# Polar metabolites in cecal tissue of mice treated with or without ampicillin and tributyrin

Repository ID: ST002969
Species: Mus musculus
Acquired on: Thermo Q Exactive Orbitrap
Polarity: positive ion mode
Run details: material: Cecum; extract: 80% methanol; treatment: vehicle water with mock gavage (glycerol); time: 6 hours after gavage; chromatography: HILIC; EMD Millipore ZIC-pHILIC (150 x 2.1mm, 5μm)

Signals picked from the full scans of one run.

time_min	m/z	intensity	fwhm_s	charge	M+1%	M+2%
3.03	843.666	7.9e4	27	-	-	-
3.03	693.525	7.7e4	9	-	-	-
3.05	134.081	6.5e5	31	1	6	-
3.05	304.300	2.2e5	31	1	22	-
3.05	106.086	1.6e5	29	-	-	-
3.05	194.118	1.4e5	29	-	-	-
3.05	129.139	6.9e4	53	-	-	-
3.05	348.311	6.5e4	27	-	-	-
3.05	376.342	4.8e4	29	-	-	-
3.05	417.218	4.8e4	33	-	-	-
3.05	402.358	4.7e4	20	-	-	-
3.05	87.055	4.5e4	101	-	-	-
3.06	777.561	3.1e5	60	-	-	-
3.06	634.540	1.1e5	64	-	-	-
3.06	797.528	6.1e4	29	-	-	-
3.06	855.573	6.0e4	7	-	-	-
3.06	802.630	5.2e4	9	-	-	-
3.08	59.061	2.5e5	66	-	-	-
3.08	213.098	1.9e5	31	-	-	-
3.08	99.055	1.4e5	22	-	-	-
3.08	195.088	5.7e4	29	-	-	-
3.08	114.055	5.3e4	92	-	-	-
3.08	102.066	4.8e4	101	-	-	-
3.09	714.605	6.2e5	38	-	-	-
3.09	778.573	3.7e5	64	-	-	-
3.09	742.634	2.5e5	31	-	-	-
3.09	638.308	9.6e4	110	-	-	-
3.09	441.208	8.3e4	27	-	-	-
3.09	845.681	7.2e4	40	-	-	-
3.09	871.697	6.4e4	16	-	-	-
3.09	449.149	6.1e4	20	-	-	-
3.09	739.511	5.3e4	46	-	-	-
3.09	817.649	5.2e4	20	-	-	-
3.09	770.681	4.8e4	9	-	-	-
3.12	686.573	5.2e5	35	1	40	-
3.12	714.506	9.5e4	42	-	-	-
3.12	822.635	8.8e4	38	-	-	-
3.12	610.540	8.6e4	46	-	-	-
3.12	518.275	8.2e4	15	-	-	-
3.12	466.175	6.2e4	24	-	-	-
3.12	629.546	5.4e4	15	-	-	-
3.15	685.577	1.3e5	31	-	-	-
3.15	866.661	5.0e4	26	-	-	-
3.18	715.608	2.7e5	35	1	30	-
3.18	798.537	1.3e5	53	1	51	-
3.18	858.598	7.6e4	29	-	-	-
3.18	600.506	5.3e4	11	-	-	-
3.21	139.098	1.6e5	49	1	9	-
3.21	119.085	9.4e4	9	-	-	-
3.21	157.170	6.4e4	53	-	-	-
3.21	713.608	1.5e5	29	-	-	-
3.21	636.556	1.3e5	62	1	46	-
3.21	738.542	1.3e5	57	-	-	-
3.21	717.525	1.2e5	61	-	-	-
3.21	738.506	1.1e5	48	-	-	-
3.21	537.259	9.9e4	40	1	31	-
3.21	743.638	9.5e4	42	-	-	-
3.21	796.524	9.0e4	53	-	-	-
3.21	696.495	6.6e4	33	-	-	-
3.21	820.584	5.0e4	29	-	-	-
3.21	749.616	4.6e4	7	-	-	-
3.24	84.056	5.3e4	90	-	-	-
3.24	637.305	2.5e5	115	-	-	-
3.24	611.542	5.2e4	22	-	-	-
3.27	61.040	3.2e5	90	-	-	-
3.27	870.693	8.9e4	46	-	-	-
3.27	736.527	6.3e4	35	-	-	-
3.30	154.097	1.6e5	70	-	-	-
3.30	710.511	5.1e4	48	-	-	-
3.33	164.082	6.7e4	64	-	-	-
3.33	698.511	4.4e4	31	-	-	-
3.36	102.055	6.8e4	77	-	-	-
3.36	339.345	4.5e4	79	-	-	-
3.36	774.542	3.4e5	64	-	-	-
3.36	772.528	1.1e5	51	-	-	-
3.36	502.374	5.7e4	53	-	-	-
3.36	872.708	4.7e4	35	-	-	-
3.39	153.066	3.1e5	95	1	10	-
3.39	124.052	1.8e5	72	-	-	-
3.39	72.974	9.7e4	20	-	-	-
3.39	716.522	3.3e5	62	-	-	-
3.39	727.546	2.2e5	64	-	-	-
3.39	765.525	1.8e5	59	-	-	-
3.39	746.511	6.5e4	48	-	-	-
3.39	804.588	5.4e4	13	-	-	-
3.39	651.441	4.6e4	22	-	-	-
3.42	338.342	1.9e5	77	-	-	-
3.42	228.196	1.8e5	114	-	-	-
3.42	207.159	5.4e4	245	-	-	-
3.42	535.270	6.3e4	37	-	-	-
3.45	94.065	6.0e4	252	-	-	-
3.45	557.287	4.9e4	29	-	-	-
3.52	565.566	4.5e4	62	-	-	-
3.60	72.975	8.4e4	13	-	-	-
3.60	119.085	5.4e4	9	-	-	-
3.61	482.405	5.2e4	31	-	-	-
3.63	271.060	4.7e4	18	-	-	-
3.64	617.513	4.5e4	24	-	-	-
3.66	132.077	9.1e4	92	-	-	-
3.73	119.085	4.5e4	7	-	-	-
3.88	72.975	7.9e4	29	-	-	-
3.88	117.102	7.7e4	232	-	-	-
3.88	128.953	4.9e4	22	-	-	-
3.91	871.568	5.8e4	26	-	-	-
3.94	148.097	2.6e5	95	-	-	-
3.94	105.110	7.6e4	104	-	-	-
3.94	313.176	5.1e4	75	-	-	-
3.94	230.248	5.0e4	37	-	-	-
3.95	611.540	9.7e4	35	1	39	-
3.95	613.555	4.5e4	28	-	-	-
3.97	144.927	5.4e4	61	-	-	-
4.00	149.023	5.7e4	22	-	-	-
4.00	260.132	5.5e4	18	-	-	-
4.04	652.537	1.4e5	38	-	-	-
4.04	783.636	5.8e4	20	-	-	-
4.10	702.564	1.4e5	40	-	-	-
4.10	654.553	6.7e4	38	-	-	-
4.10	548.301	5.9e4	84	-	-	-
4.10	583.324	5.1e4	26	-	-	-
4.12	276.196	2.5e5	108	-	-	-
4.12	94.930	4.8e4	75	-	-	-
4.13	651.534	2.7e5	44	-	-	-
4.13	613.519	1.4e5	33	-	-	-
4.13	655.566	1.0e5	38	1	45	-
4.13	585.524	6.0e4	28	-	-	-
4.13	845.553	4.7e4	29	-	-	-
4.15	272.132	3.0e5	22	1	14	5
4.16	598.491	1.2e5	33	-	-	-
4.16	690.563	1.0e5	59	-	-	-
4.16	730.596	9.7e4	31	-	-	-
4.16	733.610	8.8e4	57	-	-	-
4.16	875.548	6.9e4	27	-	-	-
4.16	622.407	5.6e4	53	-	-	-
4.16	603.292	4.9e4	37	-	-	-
4.18	276.139	1.3e5	20	1	13	-
4.19	859.532	5.6e5	33	-	-	-
4.19	701.559	5.2e5	53	-	-	-
4.19	623.503	3.2e5	33	1	50	-
4.19	630.554	2.8e5	35	1	26	-
4.19	457.331	1.7e5	35	-	-	-
4.19	453.167	1.2e5	51	-	-	-
4.19	614.522	6.6e4	31	-	-	-
4.22	89.071	1.2e5	61	-	-	-
4.22	689.558	2.5e5	55	-	-	-
4.22	653.550	1.4e5	40	-	-	-
4.25	861.546	2.8e5	33	1	62	-
4.25	860.536	2.8e5	35	-	-	-
4.25	597.487	2.6e5	31	-	-	-
4.25	474.358	1.5e5	31	-	-	-
4.25	865.576	1.0e5	35	-	-	-
4.25	804.550	7.0e4	18	-	-	-
4.25	606.449	6.8e4	40	-	-	-
4.28	165.076	6.1e4	42	-	-	-
4.28	601.519	7.7e5	37	1	47	-
4.28	874.543	1.3e5	33	-	-	-
4.28	475.325	1.1e5	15	-	-	-
4.28	850.545	6.9e4	27	-	-	-
4.31	233.915	6.8e5	11	1	6	86
4.31	299.149	1.9e5	44	1	17	-
4.31	237.911	1.4e5	11	-	-	-
4.31	103.955	7.4e4	16	-	-	-
4.31	324.846	7.3e4	9	-	-	-
4.31	322.847	5.2e4	11	-	-	-
4.31	863.563	3.0e5	35	1	66	-
4.31	608.465	1.4e5	42	-	-	-
4.31	857.516	1.0e5	33	1	85	-
4.31	573.487	1.0e5	33	-	-	-
4.31	856.580	6.9e4	37	-	-	-
4.31	591.534	5.2e4	33	-	-	-
4.31	550.491	4.8e4	31	-	-	-
4.34	190.053	4.2e5	11	1	9	5
4.34	853.562	3.1e5	33	-	-	-
4.34	675.543	2.4e5	50	1	44	-
4.34	594.376	6.9e4	55	1	34	-
4.37	309.206	5.0e4	31	-	-	-
4.37	604.538	4.6e5	33	-	-	-
4.37	835.532	4.2e5	35	-	-	-
4.37	855.577	1.9e5	35	-	-	-
4.37	458.334	6.0e4	29	-	-	-
4.37	574.491	4.8e4	22	-	-	-
4.37	536.165	4.6e4	7	-	-	-
4.40	116.107	8.3e4	67	-	-	-
4.40	162.055	6.4e4	15	-	-	-
4.40	277.199	5.2e4	105	-	-	-
4.40	549.488	1.1e5	37	-	-	-
4.40	722.588	1.0e5	40	-	-	-
4.40	866.584	9.3e4	37	-	-	-
4.40	638.336	9.3e4	110	-	-	-
4.40	589.519	7.3e4	35	1	57	-
4.40	663.453	6.9e4	105	1	63	-
4.40	843.589	4.7e4	24	-	-	-
4.43	234.134	7.3e4	18	-	-	-
4.43	204.105	7.1e4	16	-	-	-
4.43	840.574	7.7e5	37	-	-	-
4.43	852.559	6.2e5	35	-	-	-
4.43	719.570	3.1e5	46	-	-	-
4.46	854.573	4.2e5	33	-	-	-
4.46	721.584	2.3e5	44	-	-	-
4.46	580.433	1.9e5	33	1	41	-
4.46	842.582	1.3e5	37	-	-	-
4.46	808.512	7.7e4	35	-	-	-
4.46	454.389	5.6e4	48	-	-	-
4.46	798.533	4.7e4	26	-	-	-
4.49	809.517	7.7e4	29	-	-	-
4.49	798.633	5.0e4	31	-	-	-
4.52	208.154	6.4e4	37	-	-	-
4.52	160.901	4.5e4	72	-	-	-
4.53	810.528	2.1e5	33	1	46	-
4.53	834.528	1.3e5	35	-	-	-
4.53	720.576	1.2e5	31	-	-	-
4.53	844.606	1.1e5	29	1	49	-
4.53	787.532	8.8e4	18	-	-	-
4.53	609.468	5.4e4	37	-	-	-
4.55	210.087	7.3e4	90	-	-	-
4.56	456.280	6.8e4	13	-	-	-
4.58	428.374	1.9e5	27	1	28	-
4.59	816.571	1.6e5	33	-	-	-
4.59	585.270	9.5e4	27	-	-	-
4.59	452.373	9.0e4	29	1	32	-
4.59	491.299	6.0e4	26	-	-	-
4.61	260.132	5.0e4	20	-	-	-
4.62	592.470	7.1e4	29	1	35	-
4.64	96.044	2.6e5	13	1	6	-
4.64	122.027	6.6e4	27	-	-	-
4.65	578.418	8.8e4	22	1	33	-
4.65	449.346	8.2e4	16	-	-	-
4.65	564.438	4.5e4	9	-	-	-
4.68	817.576	6.8e4	22	-	-	-
4.70	64.016	3.0e5	35	-	-	-
4.70	408.311	7.3e4	22	-	-	-
4.70	139.112	6.9e4	22	-	-	-
4.70	74.071	5.3e4	31	-	-	-
4.71	552.403	3.1e5	20	1	41	-
4.71	448.342	2.8e5	20	-	-	-
4.71	572.371	1.7e5	13	-	-	-
4.71	786.529	1.5e5	18	-	-	-
4.71	446.326	1.4e5	15	-	-	-
4.71	548.406	8.6e4	13	-	-	-
4.73	426.358	6.4e5	18	1	27	-
4.73	424.342	4.3e5	13	1	29	-
4.73	206.139	3.9e5	11	1	9	-
4.73	124.087	3.4e5	20	1	9	-
4.73	126.022	2.4e5	13	-	-	-
4.73	190.144	2.3e5	69	1	10	-
4.73	235.108	1.6e5	11	1	14	-
4.73	282.137	1.4e5	13	-	-	-
4.73	255.065	9.2e4	11	-	-	-
4.73	264.127	9.0e4	11	-	-	-
4.73	130.123	6.6e4	26	-	-	-
4.73	414.358	5.3e4	14	-	-	-
4.73	302.306	4.9e4	14	-	-	-
4.73	108.081	4.5e4	167	-	-	-
4.74	550.387	4.5e5	14	1	27	-
4.74	538.387	4.1e5	18	1	39	-
4.74	566.454	8.1e4	18	-	-	-
4.76	60.045	4.4e5	277	-	-	-
4.76	371.327	1.2e5	11	-	-	-
4.76	391.284	1.1e5	14	1	22	-
4.76	331.205	8.9e4	11	-	-	-
4.76	182.129	6.6e4	9	-	-	-
4.76	336.184	6.2e4	7	-	-	-
4.76	187.144	5.7e4	11	-	-	-
4.76	122.096	4.9e4	220	-	-	-
4.76	156.138	4.8e4	18	-	-	-
4.76	422.326	4.7e4	11	-	-	-
4.77	548.372	6.5e5	13	-	-	-
4.77	570.356	2.5e5	13	1	35	-
4.77	562.327	1.7e5	11	1	38	-
4.77	538.422	1.3e5	16	-	-	-
4.77	470.132	1.2e5	14	-	-	-
4.79	398.327	4.5e5	11	1	24	-
4.79	113.071	1.8e5	5	-	-	-
4.79	240.102	1.4e5	7	-	-	-
4.79	396.311	1.2e5	9	-	-	-
4.79	245.186	8.6e4	9	-	-	-
4.80	542.324	6.1e5	9	1	32	-
4.80	534.295	3.6e5	9	-	-	-
4.80	506.361	3.1e5	11	-	-	-
4.80	478.330	2.7e5	11	-	-	-
4.80	536.371	2.2e5	11	-	-	-
4.80	707.428	1.4e5	7	-	-	-
4.80	453.344	1.3e5	11	-	-	-
4.80	495.365	1.3e5	11	-	-	-
4.80	464.283	1.0e5	7	-	-	-
4.80	473.326	1.0e5	16	-	-	-
4.82	226.180	6.2e5	9	1	18	-
4.82	343.296	4.3e5	9	1	23	-
4.82	370.295	4.3e5	9	1	25	-
4.82	207.088	4.0e5	9	-	-	-
4.82	97.040	3.7e5	9	-	-	-
4.82	236.095	3.3e5	9	-	-	-
4.82	124.052	3.1e5	9	-	-	-
4.82	142.123	3.1e5	9	-	-	-
4.82	72.975	2.0e5	13	-	-	-
4.82	348.275	1.7e5	9	-	-	-
4.82	164.082	1.3e5	9	-	-	-
4.82	80.049	1.3e5	13	-	-	-
4.82	160.133	1.2e5	11	-	-	-
4.82	386.327	1.1e5	9	-	-	-
4.82	227.128	8.8e4	13	-	-	-
4.82	263.149	7.8e4	9	-	-	-
4.82	298.201	7.4e4	9	-	-	-
4.82	79.041	6.8e4	11	-	-	-
4.82	124.043	6.5e4	7	-	-	-
4.82	333.264	6.1e4	11	-	-	-
4.82	358.295	5.5e4	7	-	-	-
4.82	73.065	5.4e4	14	-	-	-
4.82	258.170	5.2e4	11	-	-	-
4.82	218.139	4.6e4	11	-	-	-
4.83	518.323	6.5e5	11	1	40	-
4.83	508.340	5.9e5	9	1	35	-
4.83	510.392	5.4e5	11	1	33	-
4.83	444.369	4.0e5	9	1	31	-
4.83	442.353	3.6e5	9	1	26	-
4.83	670.400	1.5e5	7	-	-	-
4.83	492.346	1.2e5	9	-	-	-
4.83	626.374	1.0e5	7	-	-	-
4.85	160.097	5.9e5	9	1	6	-
4.85	168.113	5.8e5	7	-	-	-
4.85	222.092	5.6e5	7	-	-	-
4.85	344.280	3.8e5	7	-	-	-
4.85	230.175	3.7e5	7	-	-	-
4.85	150.058	3.3e5	7	1	8	-
4.85	212.165	2.5e5	9	-	-	-
4.85	162.055	2.4e5	9	-	-	-
4.85	147.076	2.2e5	9	-	-	-
4.85	247.167	2.0e5	9	-	-	-
4.85	161.092	1.7e5	7	-	-	-
4.85	231.170	1.5e5	9	-	-	-
4.85	249.170	1.5e5	7	-	-	-
4.85	87.044	1.5e5	7	-	-	-
4.85	302.196	1.4e5	11	-	-	-
4.85	239.175	1.4e5	9	-	-	-
4.85	350.163	1.3e5	7	-	-	-
4.85	342.264	1.2e5	9	-	-	-
4.85	97.065	1.2e5	11	-	-	-
4.85	304.158	1.1e5	7	-	-	-
4.85	245.139	1.1e5	9	-	-	-
4.85	176.128	1.1e5	13	-	-	-
4.85	172.108	1.0e5	7	-	-	-
4.85	342.227	1.0e5	7	-	-	-
4.85	416.337	1.0e5	9	-	-	-
4.85	154.086	9.8e4	11	-	-	-
4.85	201.112	9.5e4	9	-	-	-
4.85	154.050	9.3e4	9	-	-	-
4.85	200.074	9.1e4	7	-	-	-
4.85	326.233	8.7e4	9	-	-	-
4.85	346.259	8.6e4	14	-	-	-
4.85	183.102	7.9e4	9	-	-	-
4.85	318.228	7.6e4	9	-	-	-
4.85	144.066	7.3e4	13	-	-	-
4.85	295.227	7.1e4	11	-	-	-
4.85	309.206	7.1e4	11	-	-	-
4.85	159.113	6.6e4	11	-	-	-
4.85	202.107	6.0e4	22	-	-	-
4.85	249.134	5.7e4	9	-	-	-
4.85	213.149	5.7e4	11	-	-	-
4.85	205.072	5.6e4	7	-	-	-
4.85	97.076	5.6e4	29	-	-	-
4.85	240.159	5.6e4	11	-	-	-
4.85	169.097	5.2e4	66	-	-	-
4.85	243.099	5.2e4	7	-	-	-
4.85	244.155	5.2e4	11	-	-	-
4.85	360.238	5.0e4	9	-	-	-
4.85	230.139	5.0e4	11	-	-	-
4.85	390.285	5.0e4	7	-	-	-
4.85	228.160	4.9e4	9	-	-	-
4.85	206.085	4.9e4	9	-	-	-
4.85	260.150	4.6e4	7	-	-	-
4.85	353.232	4.5e4	7	-	-	-
4.86	498.288	6.8e5	9	-	-	-
4.86	536.335	5.9e5	9	-	-	-
4.86	468.346	5.2e5	11	1	30	-
4.86	504.308	5.1e5	9	1	42	-
4.86	694.465	5.0e5	9	1	37	-
4.86	462.298	4.7e5	9	1	27	-
4.86	494.361	4.5e5	13	-	-	-
4.86	452.277	4.3e5	9	1	32	-
4.86	550.278	3.6e5	9	1	23	-
4.86	538.351	3.4e5	11	-	-	-
4.86	510.319	3.1e5	9	-	-	-
4.86	452.313	2.8e5	7	1	36	-
4.86	651.303	1.9e5	7	-	-	-
4.86	816.569	1.9e5	13	-	-	-
4.86	515.315	1.7e5	5	-	-	-
4.86	440.337	1.6e5	9	-	-	-
4.86	484.282	1.6e5	7	-	-	-
4.86	560.335	1.6e5	9	-	-	-
4.86	506.325	1.3e5	9	-	-	-
4.86	490.353	1.3e5	13	-	-	-
4.86	582.344	1.2e5	11	-	-	-
4.86	531.309	8.5e4	13	-	-	-
4.88	258.243	5.4e5	9	1	16	-
4.88	330.264	5.2e5	11	1	17	-
4.88	357.279	3.0e5	7	1	24	-
4.88	251.114	2.7e5	11	1	10	-
4.88	312.326	2.4e5	11	1	17	-
4.88	362.254	2.2e5	9	1	19	-
4.88	410.327	2.0e5	9	1	24	-
4.88	332.331	1.8e5	9	1	23	-
